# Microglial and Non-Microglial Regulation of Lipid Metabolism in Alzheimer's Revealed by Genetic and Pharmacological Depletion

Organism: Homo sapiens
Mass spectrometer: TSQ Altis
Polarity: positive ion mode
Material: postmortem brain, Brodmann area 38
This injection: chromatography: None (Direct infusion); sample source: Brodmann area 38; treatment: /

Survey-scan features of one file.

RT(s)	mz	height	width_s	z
47	603.6	3.5e5	22	-
47	874.5	3.4e5	24	-
47	863.7	3.3e5	260	-
47	938.3	3.3e5	11	-
47	976.6	3.0e5	263	-
47	998.2	3.0e5	9	-
47	855.0	2.8e5	11	-
47	847.2	2.8e5	7	-
48	827.7	3.5e5	25	-
48	883.5	3.3e5	287	-
48	718.8	3.2e5	265	-
48	717.9	3.1e5	259	-
48	862.5	3.1e5	260	-
48	638.5	3.0e5	40	-
48	647.9	2.9e5	9	-
49	917.6	3.3e5	293	-
49	898.8	3.2e5	274	-
49	670.9	3.0e5	18	-
49	895.5	2.8e5	13	-
50	890.0	3.6e5	290	-
50	720.5	3.4e5	12	-
50	870.1	3.2e5	260	-
50	896.1	3.0e5	9	-
50	911.0	2.8e5	15	-
51	961.8	6.8e5	283	1
51	830.6	4.9e5	284	-
51	829.8	4.7e5	11	-
51	674.6	3.9e5	11	-
51	996.7	3.3e5	267	-
51	860.2	2.8e5	252	-
52	637.3	6.1e5	266	-
52	730.8	4.4e5	9	-
52	847.7	4.1e5	289	-
52	842.8	3.6e5	8	-
52	613.7	3.4e5	271	-
52	979.1	3.4e5	273	-
52	978.0	3.1e5	12	-
52	630.2	2.9e5	8	-
52	977.1	2.9e5	7	-
52	985.8	2.8e5	254	-
